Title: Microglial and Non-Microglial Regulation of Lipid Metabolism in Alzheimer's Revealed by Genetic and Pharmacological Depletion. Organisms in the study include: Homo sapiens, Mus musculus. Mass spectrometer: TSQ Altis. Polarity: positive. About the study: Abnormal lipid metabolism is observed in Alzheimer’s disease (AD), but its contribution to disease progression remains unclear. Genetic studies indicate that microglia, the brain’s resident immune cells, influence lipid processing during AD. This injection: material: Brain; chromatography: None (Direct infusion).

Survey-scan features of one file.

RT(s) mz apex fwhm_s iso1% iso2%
2 585.4 1.2e6 2 - -
3 766.5 9.6e6 3 52 -
3 740.5 7.0e6 3 52 26
3 782.4 3.9e6 3 60 -
3 794.5 3.6e6 3 55 -
3 788.5 3.6e6 3 63 -
3 694.4 3.5e6 3 - -
3 798.4 3.5e6 3 57 -
3 816.5 3.5e6 2 53 -
3 806.5 3.3e6 3 - -
3 737.5 3.1e6 3 64 -
3 834.5 2.9e6 2 58 -
3 774.5 2.7e6 3 67 -
3 848.5 2.4e6 2 63 -
3 792.5 2.3e6 2 - -
3 810.5 2.2e6 3 54 -
3 832.5 2.2e6 2 84 -
3 749.5 1.9e6 3 - -
3 818.6 1.9e6 2 66 -
3 764.5 1.8e6 4 - -
3 804.5 1.8e6 2 78 -
3 770.5 1.8e6 3 - -
3 812.5 1.8e6 3 61 -
3 820.5 1.7e6 3 78 -
3 842.5 1.7e6 3 53 -
3 781.5 1.7e6 3 - -
3 840.4 1.6e6 4 - -
3 756.4 1.6e6 3 59 -
3 791.5 1.5e6 3 - -
3 736.5 1.5e6 3 - -
3 696.4 1.5e6 2 - -
3 822.5 1.5e6 2 75 -
3 836.5 1.4e6 3 - -
3 837.5 1.4e6 3 - -
3 824.5 1.4e6 3 - -
3 850.5 1.3e6 2 67 -
3 802.5 1.3e6 3 - -
3 814.5 1.3e6 2 - -
3 854.5 1.3e6 3 53 -
3 753.5 1.3e6 2 - -
3 838.5 1.2e6 3 80 -
3 730.5 1.2e6 2 - -
3 724.5 1.2e6 3 - -
3 731.5 1.2e6 3 - -
3 815.5 1.1e6 3 - -
3 847.5 1.1e6 2 - -
3 748.5 1.1e6 3 - -
3 846.4 9.5e5 4 - -
3 712.4 9.4e5 3 - -
3 852.4 9.3e5 2 - -
3 773.6 9.0e5 2 - -
3 772.4 8.8e5 2 - -
3 826.5 8.5e5 3 - -
3 844.5 8.2e5 3 - -
3 729.4 6.8e5 3 - -
3 945.5 6.6e5 3 - -
3 856.5 6.5e5 3 - -
3 859.6 6.2e5 3 - -
3 906.4 6.1e5 4 58 -
3 857.5 6.1e5 2 - -
3 705.4 8.9e6 3 51 21
3 760.4 4.0e6 3 - -
3 808.5 3.0e6 3 58 -
3 765.5 2.7e6 3 - -
3 739.5 1.7e6 3 - -
3 713.5 1.7e6 3 68 -
3 758.5 1.6e6 3 72 -
3 754.4 1.6e6 2 67 -
3 776.5 1.5e6 3 72 -
3 752.4 1.4e6 3 - -
3 763.5 1.3e6 3 - -
3 710.4 1.0e6 3 - -
3 732.5 1.0e6 3 - -
3 830.5 9.4e5 3 - -
3 716.5 8.6e5 24 - -
3 903.5 7.7e5 3 - -
3 878.6 7.3e5 2 - -
3 896.5 6.8e5 3 - -
3 909.4 5.7e5 3 - -
3 937.4 4.8e5 4 - -
3 947.4 4.8e5 2 - -
4 515.9 4.8e5 5 - -
5 592.9 5.8e5 4 - -
5 601.3 5.0e5 26 - -
5 562.9 4.4e5 4 - -
7 669.2 6.2e5 9 - -
8 556.7 6.2e5 31 - -
8 670.1 4.8e5 3 - -
9 557.6 4.8e5 20 - -
9 813.5 8.4e5 5 - -
10 821.3 4.5e5 5 - -
11 689.5 5.7e7 29 46 18
11 563.4 5.4e5 33 - -
11 508.9 4.7e5 3 - -
11 649.3 5.3e5 16 - -
11 597.4 4.8e5 20 - -
12 515.0 9.2e5 4 - -
12 611.5 5.0e5 17 - -
12 522.7 4.9e5 6 - -
12 543.2 4.7e5 10 - -
